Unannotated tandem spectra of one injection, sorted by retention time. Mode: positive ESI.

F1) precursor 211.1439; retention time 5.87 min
mz[81.034] = 135
mz[86.096] = 143
mz[98.062] = 135
mz[119.052] = 147
mz[131.930] = 105
mz[135.117] = 105
mz[137.089] = 143
mz[137.128] = 174
mz[142.048] = 128
mz[143.998] = 159
mz[151.110] = 112
mz[155.072] = 174
mz[167.155] = 135
mz[177.116] = 135
mz[186.969] = 139
mz[200.970] = 116
mz[204.007] = 159
mz[211.142] = 999

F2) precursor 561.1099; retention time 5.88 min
mz[96.054] = 34
mz[113.059] = 87
mz[120.081] = 40
mz[123.050] = 50
mz[139.036] = 33
mz[149.130] = 36
mz[151.039] = 32
mz[184.211] = 41
mz[229.084] = 36
mz[243.092] = 36
mz[251.125] = 62
mz[256.984] = 32
mz[283.055] = 37
mz[292.134] = 36
mz[301.085] = 35
mz[361.274] = 33
mz[377.245] = 40
mz[561.111] = 999

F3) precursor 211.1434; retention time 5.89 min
mz[86.094] = 210
mz[98.060] = 125
mz[101.063] = 139
mz[108.080] = 157
mz[111.079] = 121
mz[114.093] = 171
mz[117.090] = 128
mz[125.989] = 121
mz[129.934] = 164
mz[139.080] = 103
mz[140.029] = 125
mz[143.006] = 107
mz[154.071] = 153
mz[165.023] = 157
mz[176.105] = 128
mz[183.152] = 111
mz[206.977] = 100
mz[211.146] = 999

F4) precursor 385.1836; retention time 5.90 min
mz[123.044] = 196
mz[133.013] = 92
mz[149.043] = 328
mz[167.058] = 80
mz[178.961] = 81
mz[191.001] = 690
mz[207.033] = 874
mz[209.012] = 349
mz[223.066] = 560
mz[225.044] = 999
mz[227.024] = 87
mz[248.990] = 218
mz[255.118] = 164
mz[265.021] = 83
mz[281.049] = 173
mz[283.028] = 117
mz[285.009] = 88
mz[299.061] = 273

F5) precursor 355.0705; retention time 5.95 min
mz[75.024] = 216
mz[91.057] = 346
mz[92.055] = 216
mz[111.079] = 187
mz[123.043] = 720
mz[123.079] = 202
mz[163.147] = 197
mz[167.153] = 230
mz[184.036] = 226
mz[222.941] = 269
mz[250.975] = 461
mz[267.000] = 375
mz[268.004] = 370
mz[268.979] = 375
mz[285.012] = 619
mz[286.008] = 250
mz[331.300] = 447
mz[355.067] = 999

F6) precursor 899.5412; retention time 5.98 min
mz[95.084] = 75
mz[121.103] = 56
mz[123.044] = 112
mz[123.080] = 53
mz[231.181] = 62
mz[259.172] = 999
mz[260.180] = 90
mz[299.258] = 528
mz[333.213] = 105
mz[334.215] = 84
mz[385.187] = 55
mz[557.423] = 794
mz[558.430] = 240
mz[559.421] = 130
mz[560.422] = 61
mz[575.425] = 237
mz[576.435] = 76
mz[577.446] = 82

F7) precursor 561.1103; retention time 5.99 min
mz[123.041] = 48
mz[137.098] = 17
mz[139.008] = 17
mz[158.994] = 18
mz[160.121] = 24
mz[164.064] = 21
mz[193.001] = 19
mz[195.099] = 20
mz[227.044] = 21
mz[247.131] = 21
mz[253.136] = 20
mz[267.114] = 20
mz[285.033] = 20
mz[301.059] = 19
mz[315.136] = 20
mz[433.068] = 17
mz[438.017] = 16
mz[561.112] = 999

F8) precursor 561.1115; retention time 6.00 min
mz[85.029] = 23
mz[123.041] = 55
mz[133.102] = 23
mz[139.002] = 27
mz[142.079] = 22
mz[171.111] = 21
mz[185.006] = 23
mz[201.039] = 29
mz[209.078] = 36
mz[225.062] = 23
mz[227.066] = 28
mz[283.049] = 22
mz[291.072] = 22
mz[313.216] = 23
mz[344.184] = 23
mz[359.165] = 23
mz[559.306] = 29
mz[561.113] = 999

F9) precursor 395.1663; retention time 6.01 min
mz[121.068] = 100
mz[122.107] = 85
mz[124.082] = 85
mz[139.112] = 88
mz[149.029] = 81
mz[149.057] = 83
mz[163.084] = 95
mz[192.999] = 104
mz[209.084] = 104
mz[223.095] = 112
mz[225.064] = 128
mz[227.043] = 157
mz[228.044] = 147
mz[240.058] = 83
mz[327.274] = 78
mz[335.231] = 81
mz[337.964] = 88
mz[395.164] = 999

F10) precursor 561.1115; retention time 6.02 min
mz[99.044] = 22
mz[118.096] = 20
mz[125.093] = 19
mz[137.095] = 21
mz[140.063] = 22
mz[167.062] = 19
mz[193.086] = 23
mz[223.061] = 21
mz[225.058] = 26
mz[289.041] = 25
mz[300.060] = 19
mz[301.056] = 27
mz[329.158] = 45
mz[413.162] = 20
mz[433.065] = 20
mz[535.909] = 18
mz[559.307] = 22
mz[561.111] = 999

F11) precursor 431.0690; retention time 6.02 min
mz[91.058] = 266
mz[113.061] = 89
mz[147.066] = 97
mz[296.919] = 137
mz[298.918] = 101
mz[311.298] = 421
mz[312.298] = 124
mz[326.966] = 966
mz[327.958] = 109
mz[328.966] = 213
mz[344.977] = 999
mz[345.981] = 274
mz[346.976] = 289
mz[355.072] = 182
mz[358.998] = 79
mz[415.033] = 578
mz[416.039] = 434
mz[417.032] = 86

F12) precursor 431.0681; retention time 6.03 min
mz[91.061] = 119
mz[92.057] = 82
mz[99.046] = 86
mz[137.055] = 89
mz[225.055] = 138
mz[296.919] = 177
mz[311.294] = 231
mz[314.940] = 103
mz[326.967] = 488
mz[327.974] = 229
mz[344.978] = 987
mz[345.980] = 313
mz[346.971] = 311
mz[353.269] = 192
mz[355.068] = 86
mz[415.038] = 999
mz[416.044] = 152
mz[417.038] = 206

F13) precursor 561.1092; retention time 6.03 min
mz[109.041] = 82
mz[114.960] = 53
mz[136.047] = 66
mz[137.057] = 141
mz[168.870] = 53
mz[184.995] = 61
mz[191.002] = 62
mz[209.053] = 52
mz[214.175] = 62
mz[274.919] = 52
mz[275.236] = 53
mz[301.162] = 69
mz[342.168] = 95
mz[361.208] = 65
mz[362.896] = 63
mz[478.184] = 62
mz[509.015] = 55
mz[561.112] = 999

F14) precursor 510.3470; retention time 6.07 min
mz[85.098] = 70
mz[102.098] = 53
mz[121.102] = 88
mz[139.073] = 46
mz[177.115] = 67
mz[180.107] = 49
mz[185.996] = 46
mz[221.114] = 72
mz[244.083] = 93
mz[272.113] = 45
mz[289.048] = 60
mz[311.296] = 999
mz[312.300] = 211
mz[350.280] = 51
mz[419.990] = 56
mz[430.741] = 65
mz[431.396] = 50
mz[510.350] = 274

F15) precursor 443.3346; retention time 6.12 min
mz[86.093] = 40
mz[97.066] = 62
mz[123.042] = 58
mz[124.085] = 120
mz[139.008] = 39
mz[155.068] = 37
mz[160.072] = 36
mz[165.049] = 70
mz[181.077] = 46
mz[182.087] = 40
mz[197.133] = 59
mz[225.109] = 45
mz[235.145] = 36
mz[237.107] = 73
mz[249.072] = 39
mz[283.112] = 37
mz[441.213] = 51
mz[443.337] = 999

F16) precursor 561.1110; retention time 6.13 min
mz[83.050] = 12
mz[95.087] = 14
mz[123.043] = 38
mz[136.046] = 18
mz[139.007] = 19
mz[183.003] = 14
mz[207.139] = 13
mz[252.973] = 20
mz[263.067] = 20
mz[269.010] = 15
mz[297.171] = 15
mz[327.110] = 16
mz[357.064] = 22
mz[444.299] = 16
mz[559.287] = 21
mz[559.322] = 16
mz[559.430] = 13
mz[561.113] = 999

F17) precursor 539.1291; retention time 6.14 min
mz[191.002] = 275
mz[207.033] = 828
mz[223.065] = 387
mz[225.046] = 999
mz[248.992] = 253
mz[249.986] = 218
mz[250.968] = 424
mz[266.998] = 736
mz[268.997] = 271
mz[281.048] = 487
mz[285.010] = 814
mz[286.011] = 269
mz[297.086] = 236
mz[299.064] = 944
mz[355.081] = 422
mz[356.075] = 241
mz[359.027] = 216
mz[429.095] = 269

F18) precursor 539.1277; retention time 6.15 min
mz[165.085] = 249
mz[167.052] = 274
mz[191.002] = 405
mz[207.033] = 860
mz[208.030] = 291
mz[222.938] = 312
mz[223.065] = 645
mz[225.044] = 270
mz[237.111] = 270
mz[250.972] = 337
mz[265.020] = 274
mz[268.981] = 510
mz[281.051] = 514
mz[284.037] = 270
mz[285.009] = 501
mz[299.064] = 666
mz[355.075] = 999
mz[415.049] = 299

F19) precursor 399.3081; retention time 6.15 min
mz[86.060] = 52
mz[93.069] = 45
mz[99.045] = 51
mz[111.119] = 53
mz[125.060] = 70
mz[128.120] = 46
mz[170.124] = 47
mz[181.083] = 57
mz[193.081] = 63
mz[195.104] = 51
mz[197.084] = 66
mz[258.154] = 48
mz[301.162] = 59
mz[359.871] = 49
mz[397.096] = 63
mz[397.255] = 54
mz[397.289] = 49
mz[399.309] = 999

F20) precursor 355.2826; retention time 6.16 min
mz[84.082] = 104
mz[86.059] = 92
mz[93.032] = 87
mz[101.060] = 163
mz[109.099] = 139
mz[121.064] = 172
mz[121.103] = 146
mz[123.042] = 151
mz[123.080] = 99
mz[133.935] = 92
mz[137.063] = 144
mz[165.053] = 90
mz[217.049] = 118
mz[223.094] = 125
mz[302.134] = 92
mz[331.297] = 250
mz[353.191] = 137
mz[355.282] = 999

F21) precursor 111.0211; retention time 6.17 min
mz[78.997] = 393
mz[79.996] = 133
mz[82.999] = 194
mz[87.004] = 999
mz[88.004] = 966
mz[88.058] = 151
mz[88.982] = 133
mz[89.001] = 597
mz[90.009] = 151
mz[96.009] = 161
mz[97.009] = 587
mz[97.027] = 241
mz[97.997] = 308
mz[98.997] = 185
mz[102.947] = 180
mz[106.013] = 322
mz[107.013] = 402
mz[109.018] = 199

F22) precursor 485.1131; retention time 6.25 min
mz[106.017] = 12
mz[153.096] = 14
mz[207.034] = 14
mz[209.016] = 21
mz[223.064] = 69
mz[225.043] = 14
mz[225.066] = 15
mz[226.044] = 13
mz[227.043] = 39
mz[263.045] = 46
mz[281.051] = 15
mz[283.050] = 17
mz[284.047] = 12
mz[301.056] = 29
mz[357.075] = 14
mz[375.175] = 38
mz[431.236] = 18
mz[485.113] = 999

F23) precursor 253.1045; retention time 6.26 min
mz[107.077] = 404
mz[115.002] = 416
mz[116.935] = 440
mz[130.984] = 488
mz[133.014] = 999
mz[150.041] = 321
mz[151.026] = 476
mz[152.025] = 559
mz[167.000] = 333
mz[170.960] = 380
mz[172.088] = 333
mz[208.031] = 523
mz[209.027] = 345
mz[213.224] = 404
mz[225.042] = 868
mz[229.046] = 380
mz[234.098] = 476
mz[246.956] = 345

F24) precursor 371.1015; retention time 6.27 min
mz[91.057] = 276
mz[149.045] = 89
mz[178.964] = 90
mz[248.989] = 120
mz[250.969] = 226
mz[265.020] = 90
mz[267.001] = 464
mz[267.998] = 90
mz[268.981] = 208
mz[281.052] = 110
mz[283.033] = 111
mz[285.010] = 771
mz[286.012] = 146
mz[287.010] = 79
mz[299.062] = 191
mz[355.071] = 999
mz[356.070] = 330
mz[357.069] = 156

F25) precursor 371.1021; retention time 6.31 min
mz[91.057] = 202
mz[149.046] = 105
mz[248.988] = 117
mz[250.968] = 128
mz[265.021] = 87
mz[267.000] = 433
mz[268.001] = 79
mz[268.980] = 218
mz[269.979] = 58
mz[278.974] = 61
mz[281.051] = 112
mz[283.029] = 62
mz[285.011] = 821
mz[286.013] = 130
mz[299.063] = 160
mz[355.071] = 999
mz[356.071] = 244
mz[357.068] = 150

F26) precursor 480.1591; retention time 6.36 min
mz[95.085] = 141
mz[191.000] = 211
mz[192.002] = 213
mz[207.032] = 918
mz[208.035] = 305
mz[209.013] = 317
mz[223.064] = 999
mz[224.072] = 135
mz[225.043] = 415
mz[281.051] = 146
mz[283.051] = 215
mz[297.079] = 234
mz[298.092] = 166
mz[299.064] = 678
mz[300.061] = 305
mz[355.073] = 276
mz[371.104] = 355
mz[477.274] = 180

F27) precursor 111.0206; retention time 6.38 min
mz[78.000] = 366
mz[78.997] = 225
mz[79.017] = 128
mz[79.996] = 235
mz[86.943] = 103
mz[87.004] = 138
mz[87.968] = 125
mz[88.004] = 999
mz[89.002] = 307
mz[93.000] = 72
mz[96.007] = 72
mz[97.010] = 357
mz[98.003] = 441
mz[100.014] = 175
mz[101.009] = 122
mz[106.014] = 153
mz[108.961] = 97

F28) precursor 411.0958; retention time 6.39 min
mz[107.084] = 44
mz[121.066] = 41
mz[123.040] = 133
mz[124.050] = 42
mz[151.114] = 52
mz[164.080] = 44
mz[167.071] = 41
mz[177.124] = 46
mz[186.979] = 46
mz[210.033] = 48
mz[213.110] = 48
mz[239.090] = 42
mz[269.138] = 46
mz[289.025] = 46
mz[307.152] = 44
mz[409.181] = 61
mz[409.219] = 62
mz[411.095] = 999

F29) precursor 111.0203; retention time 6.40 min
mz[78.000] = 206
mz[78.998] = 368
mz[79.997] = 132
mz[87.004] = 932
mz[88.004] = 999
mz[89.000] = 324
mz[91.008] = 145
mz[93.005] = 138
mz[96.010] = 260
mz[97.008] = 358
mz[98.006] = 472
mz[98.960] = 115
mz[98.997] = 175
mz[100.015] = 142
mz[101.946] = 111
mz[102.955] = 142
mz[106.011] = 122
mz[107.015] = 172

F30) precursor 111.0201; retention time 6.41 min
mz[77.999] = 84
mz[78.999] = 252
mz[79.968] = 51
mz[79.998] = 296
mz[82.051] = 68
mz[87.002] = 176
mz[88.004] = 999
mz[89.002] = 150
mz[91.009] = 77
mz[93.999] = 90
mz[96.009] = 57
mz[96.025] = 64
mz[97.008] = 428
mz[99.012] = 57
mz[100.012] = 225
mz[100.954] = 60
mz[106.008] = 90
mz[109.016] = 62

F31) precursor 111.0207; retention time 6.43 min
mz[77.998] = 334
mz[79.000] = 380
mz[79.998] = 108
mz[83.999] = 91
mz[84.994] = 165
mz[87.004] = 330
mz[88.005] = 999
mz[89.001] = 146
mz[90.005] = 61
mz[92.006] = 49
mz[96.011] = 329
mz[97.010] = 923
mz[98.003] = 423
mz[101.010] = 55
mz[106.016] = 206
mz[107.013] = 92
mz[108.019] = 54
mz[109.020] = 48

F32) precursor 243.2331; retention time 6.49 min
mz[75.041] = 115
mz[77.023] = 139
mz[83.048] = 88
mz[85.100] = 193
mz[97.066] = 115
mz[100.946] = 125
mz[103.073] = 207
mz[113.056] = 95
mz[115.038] = 152
mz[132.157] = 91
mz[139.004] = 146
mz[169.086] = 91
mz[184.988] = 105
mz[188.172] = 88
mz[205.197] = 108
mz[207.134] = 112
mz[221.025] = 196
mz[243.232] = 999

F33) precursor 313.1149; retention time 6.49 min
mz[191.001] = 496
mz[192.979] = 143
mz[205.017] = 183
mz[207.031] = 704
mz[208.031] = 106
mz[209.014] = 127
mz[223.062] = 425
mz[225.045] = 757
mz[226.043] = 211
mz[248.991] = 248
mz[265.018] = 177
mz[267.004] = 453
mz[281.050] = 528
mz[283.034] = 263
mz[299.063] = 999
mz[300.060] = 387
mz[301.061] = 174
mz[311.142] = 108

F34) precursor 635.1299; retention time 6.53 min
mz[89.059] = 40
mz[103.013] = 46
mz[121.101] = 45
mz[123.042] = 99
mz[191.107] = 39
mz[207.036] = 43
mz[209.091] = 47
mz[223.062] = 40
mz[293.181] = 42
mz[295.145] = 38
mz[297.084] = 61
mz[299.056] = 41
mz[299.082] = 49
mz[299.152] = 39
mz[329.161] = 47
mz[395.104] = 43
mz[633.346] = 71
mz[635.130] = 999

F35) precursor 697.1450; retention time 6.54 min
mz[97.062] = 732
mz[110.952] = 649
mz[111.007] = 716
mz[132.101] = 666
mz[139.015] = 649
mz[143.107] = 765
mz[149.137] = 649
mz[193.124] = 616
mz[194.952] = 616
mz[219.101] = 765
mz[227.126] = 716
mz[255.120] = 699
mz[323.165] = 999
mz[343.157] = 866
mz[411.126] = 666
mz[433.352] = 632
mz[496.823] = 799
mz[695.313] = 683

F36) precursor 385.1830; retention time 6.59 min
mz[121.061] = 177
mz[125.060] = 126
mz[145.057] = 134
mz[149.045] = 322
mz[167.055] = 252
mz[175.979] = 166
mz[191.002] = 620
mz[207.034] = 969
mz[209.010] = 277
mz[214.993] = 142
mz[223.065] = 774
mz[225.043] = 999
mz[248.989] = 215
mz[256.125] = 129
mz[269.133] = 142
mz[281.048] = 271
mz[299.063] = 180
mz[385.179] = 271

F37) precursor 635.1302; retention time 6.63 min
mz[123.082] = 37
mz[147.069] = 28
mz[195.064] = 22
mz[197.081] = 29
mz[211.038] = 21
mz[279.158] = 36
mz[288.142] = 23
mz[313.161] = 30
mz[319.240] = 24
mz[329.165] = 38
mz[329.188] = 35
mz[343.177] = 33
mz[357.068] = 28
mz[385.195] = 27
mz[543.362] = 25
mz[587.976] = 24
mz[633.451] = 46
mz[635.130] = 999

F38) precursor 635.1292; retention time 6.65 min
mz[111.117] = 25
mz[189.028] = 24
mz[193.083] = 35
mz[225.041] = 53
mz[226.038] = 23
mz[227.043] = 24
mz[277.183] = 36
mz[285.102] = 29
mz[301.053] = 28
mz[341.170] = 27
mz[345.150] = 43
mz[361.295] = 28
mz[471.274] = 32
mz[493.242] = 26
mz[506.092] = 25
mz[519.253] = 25
mz[598.246] = 25
mz[635.129] = 999

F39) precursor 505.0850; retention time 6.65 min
mz[123.041] = 230
mz[123.084] = 169
mz[147.069] = 356
mz[149.042] = 643
mz[167.057] = 237
mz[297.129] = 230
mz[299.062] = 240
mz[326.964] = 261
mz[330.957] = 217
mz[343.067] = 180
mz[384.956] = 772
mz[400.986] = 630
mz[401.985] = 352
mz[419.000] = 999
mz[419.990] = 420
mz[420.997] = 643
mz[489.052] = 376
mz[490.055] = 342

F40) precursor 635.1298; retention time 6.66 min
mz[88.075] = 20
mz[123.041] = 43
mz[147.080] = 20
mz[173.068] = 21
mz[187.040] = 27
mz[207.031] = 32
mz[211.104] = 27
mz[220.113] = 24
mz[234.121] = 20
mz[257.185] = 30
mz[269.138] = 20
mz[343.172] = 22
mz[352.143] = 21
mz[353.199] = 25
mz[491.055] = 25
mz[633.350] = 21
mz[633.445] = 33
mz[635.129] = 999

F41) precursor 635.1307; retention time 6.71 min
mz[99.044] = 23
mz[171.990] = 20
mz[181.085] = 22
mz[195.105] = 20
mz[196.110] = 17
mz[203.988] = 16
mz[216.926] = 16
mz[223.063] = 34
mz[229.010] = 16
mz[291.041] = 18
mz[299.084] = 17
mz[325.167] = 16
mz[355.071] = 17
mz[367.176] = 24
mz[438.202] = 17
mz[633.313] = 22
mz[633.414] = 19
mz[635.129] = 999

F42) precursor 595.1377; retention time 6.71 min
mz[121.099] = 155
mz[191.003] = 118
mz[207.034] = 485
mz[223.062] = 225
mz[224.070] = 172
mz[225.043] = 318
mz[225.075] = 103
mz[267.000] = 314
mz[281.051] = 186
mz[282.052] = 147
mz[285.013] = 254
mz[297.080] = 318
mz[299.064] = 999
mz[301.060] = 142
mz[309.133] = 113
mz[310.181] = 112
mz[355.074] = 433
mz[357.064] = 103

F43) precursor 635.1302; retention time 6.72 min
mz[114.063] = 15
mz[115.076] = 17
mz[138.064] = 19
mz[183.086] = 14
mz[199.147] = 13
mz[207.032] = 26
mz[239.132] = 17
mz[295.150] = 16
mz[356.080] = 21
mz[357.076] = 18
mz[387.172] = 14
mz[388.196] = 12
mz[505.224] = 12
mz[632.335] = 12
mz[633.309] = 16
mz[633.421] = 21
mz[633.474] = 16
mz[635.129] = 999

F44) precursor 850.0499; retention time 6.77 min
mz[125.065] = 93
mz[137.056] = 209
mz[181.087] = 85
mz[197.077] = 104
mz[212.915] = 116
mz[225.929] = 148
mz[227.925] = 160
mz[229.927] = 107
mz[299.261] = 248
mz[357.148] = 95
mz[403.207] = 100
mz[543.971] = 104
mz[582.202] = 100
mz[675.986] = 173
mz[676.975] = 169
mz[807.998] = 999
mz[809.007] = 197
mz[847.449] = 102

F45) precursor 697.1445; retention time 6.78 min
mz[79.054] = 49
mz[97.062] = 55
mz[123.042] = 58
mz[192.072] = 43
mz[194.972] = 60
mz[209.089] = 56
mz[211.094] = 58
mz[249.000] = 43
mz[349.276] = 44
mz[367.206] = 55
mz[383.172] = 45
mz[457.549] = 47
mz[459.227] = 45
mz[477.241] = 46
mz[693.419] = 50
mz[695.323] = 46
mz[695.375] = 47
mz[697.147] = 999

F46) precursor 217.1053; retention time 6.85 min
mz[98.068] = 245
mz[110.997] = 160
mz[129.067] = 97
mz[151.942] = 166
mz[172.080] = 91
mz[175.030] = 91
mz[177.129] = 118
mz[192.973] = 106
mz[207.967] = 85
mz[217.106] = 999

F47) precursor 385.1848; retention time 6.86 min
mz[101.060] = 130
mz[123.042] = 429
mz[137.059] = 180
mz[179.141] = 134
mz[191.002] = 759
mz[192.005] = 121
mz[207.031] = 999
mz[223.068] = 274
mz[225.043] = 694
mz[236.134] = 138
mz[255.122] = 217
mz[265.013] = 173
mz[267.000] = 130
mz[281.052] = 148
mz[297.091] = 132
mz[299.063] = 155
mz[311.143] = 159
mz[385.182] = 395

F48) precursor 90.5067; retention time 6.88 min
mz[78.999] = 275
mz[83.002] = 82
mz[87.005] = 267
mz[88.005] = 999
mz[89.001] = 88

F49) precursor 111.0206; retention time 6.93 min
mz[78.001] = 33
mz[78.998] = 501
mz[83.998] = 229
mz[84.994] = 35
mz[87.007] = 69
mz[88.005] = 989
mz[89.002] = 326
mz[91.008] = 35
mz[93.003] = 156
mz[97.010] = 999
mz[97.953] = 31
mz[97.979] = 36
mz[98.001] = 237
mz[98.962] = 31
mz[100.013] = 101
mz[107.011] = 36
mz[109.020] = 165
mz[111.020] = 55

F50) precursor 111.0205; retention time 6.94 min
mz[77.999] = 57
mz[78.999] = 439
mz[79.997] = 186
mz[83.997] = 279
mz[84.947] = 39
mz[87.004] = 107
mz[88.004] = 999
mz[89.003] = 225
mz[93.003] = 140
mz[96.009] = 92
mz[97.010] = 812
mz[98.001] = 331
mz[98.996] = 90
mz[99.017] = 45
mz[100.013] = 122
mz[101.011] = 106
mz[106.015] = 189
mz[109.016] = 63

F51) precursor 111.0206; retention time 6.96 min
mz[79.000] = 309
mz[79.996] = 37
mz[82.995] = 51
mz[83.996] = 116
mz[87.004] = 148
mz[88.004] = 999
mz[89.002] = 284
mz[93.002] = 102
mz[96.008] = 55
mz[97.010] = 529
mz[98.001] = 203
mz[98.995] = 39
mz[99.015] = 37
mz[100.013] = 87
mz[101.010] = 87
mz[106.016] = 155
mz[107.011] = 72
mz[109.020] = 75

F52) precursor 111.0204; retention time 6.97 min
mz[79.000] = 473
mz[79.997] = 180
mz[83.996] = 245
mz[87.002] = 129
mz[88.004] = 999
mz[88.091] = 53
mz[89.002] = 242
mz[93.003] = 56
mz[94.000] = 59
mz[96.010] = 60
mz[97.010] = 968
mz[98.000] = 351
mz[98.997] = 122
mz[100.013] = 158
mz[102.945] = 44
mz[106.014] = 290
mz[107.011] = 129
mz[109.018] = 47

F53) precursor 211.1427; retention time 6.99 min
mz[86.095] = 387
mz[90.900] = 107
mz[97.032] = 119
mz[98.058] = 134
mz[109.103] = 94
mz[113.061] = 134
mz[114.054] = 73
mz[127.073] = 91
mz[151.003] = 73
mz[152.128] = 94
mz[153.088] = 180
mz[162.007] = 82
mz[167.121] = 180
mz[168.075] = 88
mz[194.117] = 79
mz[201.083] = 73
mz[206.094] = 149
mz[211.144] = 999

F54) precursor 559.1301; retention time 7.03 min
mz[91.057] = 22
mz[99.081] = 20
mz[123.042] = 19
mz[177.126] = 24
mz[207.033] = 46
mz[208.032] = 20
mz[223.062] = 21
mz[225.042] = 54
mz[226.052] = 28
mz[227.039] = 41
mz[268.996] = 23
mz[282.052] = 20
mz[283.056] = 23
mz[285.037] = 19
mz[301.067] = 36
mz[356.062] = 19
mz[373.101] = 46
mz[559.132] = 999

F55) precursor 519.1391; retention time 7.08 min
mz[147.066] = 430
mz[149.045] = 477
mz[167.055] = 223
mz[225.043] = 112
mz[248.989] = 156
mz[265.020] = 158
mz[266.999] = 129
mz[281.052] = 550
mz[282.053] = 125
mz[283.033] = 152
mz[299.062] = 999
mz[300.062] = 254
mz[301.060] = 129
mz[326.967] = 172
mz[344.976] = 212
mz[359.029] = 117
mz[415.037] = 322
mz[416.038] = 125

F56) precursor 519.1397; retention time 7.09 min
mz[147.066] = 320
mz[149.045] = 435
mz[167.055] = 270
mz[207.033] = 122
mz[248.989] = 136
mz[265.019] = 144
mz[266.998] = 139
mz[281.053] = 467
mz[282.055] = 92
mz[283.039] = 122
mz[299.062] = 999
mz[300.067] = 194
mz[301.062] = 104
mz[326.967] = 178
mz[344.979] = 142
mz[359.030] = 124
mz[415.039] = 302
mz[416.038] = 111

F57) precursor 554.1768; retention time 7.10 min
mz[191.001] = 136
mz[207.033] = 510
mz[208.033] = 97
mz[223.065] = 973
mz[224.067] = 158
mz[225.044] = 445
mz[266.998] = 246
mz[281.051] = 212
mz[285.011] = 142
mz[297.083] = 281
mz[299.063] = 383
mz[300.065] = 102
mz[355.070] = 999
mz[356.073] = 343
mz[357.071] = 144
mz[371.105] = 878
mz[372.103] = 284
mz[373.099] = 203

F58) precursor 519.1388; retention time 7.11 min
mz[147.066] = 486
mz[149.046] = 767
mz[155.069] = 145
mz[167.056] = 482
mz[191.004] = 144
mz[205.021] = 140
mz[209.026] = 147
mz[225.044] = 464
mz[265.018] = 147
mz[267.002] = 181
mz[281.054] = 738
mz[283.033] = 138
mz[299.064] = 999
mz[300.062] = 159
mz[326.964] = 313
mz[359.029] = 297
mz[360.015] = 145
mz[415.044] = 503

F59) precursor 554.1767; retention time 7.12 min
mz[179.100] = 245
mz[207.033] = 669
mz[208.032] = 284
mz[209.013] = 258
mz[223.067] = 836
mz[224.067] = 294
mz[225.041] = 826
mz[248.991] = 375
mz[267.001] = 578
mz[281.050] = 692
mz[282.049] = 271
mz[285.006] = 379
mz[297.082] = 336
mz[299.064] = 532
mz[355.071] = 999
mz[356.072] = 555
mz[371.104] = 904
mz[372.103] = 411

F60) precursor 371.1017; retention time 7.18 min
mz[91.058] = 363
mz[97.064] = 129
mz[111.041] = 104
mz[125.026] = 123
mz[183.061] = 127
mz[251.967] = 183
mz[265.030] = 108
mz[267.003] = 586
mz[268.974] = 195
mz[281.052] = 224
mz[285.013] = 334
mz[286.007] = 158
mz[299.059] = 135
mz[355.010] = 108
mz[355.072] = 999
mz[356.071] = 451
mz[357.067] = 282
mz[369.190] = 164

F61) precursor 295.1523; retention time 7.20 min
mz[97.064] = 342
mz[133.103] = 240
mz[174.981] = 253
mz[178.098] = 267
mz[181.099] = 397
mz[191.005] = 500
mz[207.031] = 267
mz[208.981] = 280
mz[225.160] = 253
mz[226.055] = 253
mz[237.107] = 383
mz[248.986] = 540
mz[265.021] = 486
mz[267.007] = 540
mz[268.002] = 246
mz[281.051] = 739
mz[293.172] = 260
mz[295.152] = 999

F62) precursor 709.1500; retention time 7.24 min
mz[121.059] = 99
mz[140.067] = 99
mz[153.090] = 142
mz[211.095] = 122
mz[251.125] = 105
mz[283.113] = 184
mz[299.080] = 83
mz[341.305] = 120
mz[356.077] = 97
mz[359.165] = 140
mz[366.200] = 85
mz[373.092] = 91
mz[381.298] = 136
mz[400.662] = 95
mz[403.193] = 118
mz[421.244] = 95
mz[707.363] = 156
mz[709.149] = 999

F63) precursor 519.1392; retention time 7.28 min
mz[97.063] = 197
mz[147.066] = 949
mz[149.046] = 865
mz[150.047] = 237
mz[221.084] = 258
mz[299.063] = 793
mz[300.066] = 371
mz[324.988] = 235
mz[341.021] = 458
mz[342.016] = 225
mz[344.979] = 476
mz[359.032] = 999
mz[360.033] = 359
mz[415.034] = 785
mz[416.039] = 598
mz[429.093] = 613
mz[430.087] = 275
mz[517.264] = 432

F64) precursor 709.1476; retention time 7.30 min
mz[107.051] = 23
mz[123.041] = 75
mz[123.078] = 30
mz[138.066] = 29
mz[179.109] = 37
mz[301.058] = 28
mz[321.227] = 26
mz[349.205] = 29
mz[357.129] = 25
mz[381.193] = 30
mz[385.188] = 25
mz[391.283] = 27
mz[397.181] = 25
mz[399.178] = 30
mz[403.189] = 29
mz[407.208] = 25
mz[706.463] = 26
mz[709.147] = 999

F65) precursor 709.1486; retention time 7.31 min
mz[123.041] = 123
mz[175.119] = 50
mz[181.083] = 70
mz[193.117] = 56
mz[197.079] = 106
mz[209.081] = 68
mz[239.099] = 72
mz[253.134] = 64
mz[299.070] = 109
mz[321.243] = 51
mz[329.156] = 68
mz[383.213] = 62
mz[403.199] = 99
mz[415.207] = 63
mz[445.211] = 53
mz[541.217] = 52
mz[707.479] = 68
mz[709.145] = 999

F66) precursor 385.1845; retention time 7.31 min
mz[123.042] = 209
mz[137.059] = 253
mz[164.081] = 275
mz[167.055] = 331
mz[179.106] = 212
mz[181.085] = 206
mz[191.001] = 918
mz[195.101] = 194
mz[207.031] = 943
mz[209.011] = 331
mz[223.065] = 671
mz[225.043] = 999
mz[225.080] = 215
mz[255.122] = 203
mz[255.260] = 165
mz[295.149] = 303
mz[299.064] = 437
mz[355.072] = 222

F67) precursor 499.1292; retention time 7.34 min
mz[111.082] = 40
mz[120.036] = 28
mz[123.042] = 71
mz[135.041] = 30
mz[161.138] = 30
mz[169.988] = 26
mz[177.086] = 31
mz[179.104] = 39
mz[193.086] = 80
mz[225.050] = 104
mz[235.135] = 46
mz[239.090] = 32
mz[309.125] = 30
mz[329.156] = 39
mz[367.189] = 61
mz[497.239] = 38
mz[497.270] = 30
mz[499.129] = 999

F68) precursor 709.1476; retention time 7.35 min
mz[137.132] = 123
mz[138.062] = 225
mz[163.074] = 125
mz[181.079] = 130
mz[195.101] = 128
mz[209.081] = 130
mz[222.131] = 135
mz[225.007] = 115
mz[255.121] = 138
mz[267.235] = 120
mz[289.252] = 155
mz[311.117] = 138
mz[313.166] = 170
mz[370.162] = 113
mz[383.201] = 148
mz[401.173] = 138
mz[411.229] = 130
mz[709.146] = 999

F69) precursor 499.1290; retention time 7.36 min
mz[97.028] = 51
mz[99.042] = 48
mz[121.061] = 60
mz[123.042] = 102
mz[137.056] = 96
mz[163.116] = 47
mz[165.092] = 56
mz[195.097] = 51
mz[197.087] = 50
mz[209.078] = 40
mz[239.130] = 41
mz[253.141] = 45
mz[309.191] = 53
mz[327.145] = 41
mz[349.164] = 43
mz[385.183] = 43
mz[497.262] = 79
mz[499.130] = 999

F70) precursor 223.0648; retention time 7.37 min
mz[114.948] = 153
mz[125.021] = 151
mz[132.981] = 174
mz[153.958] = 198
mz[163.082] = 111
mz[182.958] = 151
mz[190.023] = 135
mz[190.999] = 431
mz[191.998] = 344
mz[200.970] = 135
mz[207.032] = 999
mz[208.035] = 455
mz[209.010] = 391
mz[209.028] = 262
mz[210.018] = 106
mz[210.766] = 111
mz[211.008] = 182
mz[223.063] = 962

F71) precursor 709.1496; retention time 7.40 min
mz[121.061] = 90
mz[121.098] = 70
mz[123.041] = 89
mz[139.141] = 63
mz[197.115] = 67
mz[209.075] = 98
mz[213.102] = 71
mz[223.097] = 106
mz[253.103] = 84
mz[263.130] = 73
mz[269.131] = 68
mz[281.129] = 79
mz[347.153] = 74
mz[432.083] = 87
mz[705.467] = 65
mz[707.324] = 100
mz[707.452] = 101
mz[709.147] = 999

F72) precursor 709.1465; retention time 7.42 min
mz[95.088] = 123
mz[97.065] = 83
mz[123.044] = 110
mz[205.160] = 64
mz[235.095] = 105
mz[251.088] = 80
mz[253.107] = 143
mz[256.097] = 61
mz[267.112] = 91
mz[325.983] = 67
mz[329.163] = 80
mz[351.192] = 65
mz[371.097] = 71
mz[385.197] = 78
mz[391.166] = 64
mz[403.184] = 63
mz[707.395] = 97
mz[709.148] = 999

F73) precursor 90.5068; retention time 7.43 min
mz[78.997] = 212
mz[79.996] = 64
mz[87.007] = 71
mz[88.005] = 999
mz[89.003] = 135

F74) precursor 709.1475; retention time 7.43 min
mz[123.082] = 142
mz[132.978] = 133
mz[135.076] = 136
mz[191.113] = 151
mz[192.993] = 124
mz[193.085] = 219
mz[209.082] = 204
mz[221.138] = 142
mz[259.135] = 130
mz[265.138] = 263
mz[271.120] = 121
mz[314.182] = 118
mz[330.171] = 148
mz[342.163] = 127
mz[359.165] = 136
mz[446.205] = 121
mz[707.401] = 124
mz[709.143] = 999

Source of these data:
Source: Eggerthella lenta
MS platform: maXis
Preparation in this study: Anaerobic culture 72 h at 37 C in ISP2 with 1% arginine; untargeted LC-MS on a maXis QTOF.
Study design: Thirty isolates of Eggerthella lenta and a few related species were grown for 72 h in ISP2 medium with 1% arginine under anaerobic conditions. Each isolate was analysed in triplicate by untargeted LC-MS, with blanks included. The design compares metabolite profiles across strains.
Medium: ISP2 with 1% arginine
Method: maXis
Strain: CC86D54
Setting: anaerobic, 37 C
Time: 72 h
Project: UCSF E lenta cultures of 30 isolates
MassIVE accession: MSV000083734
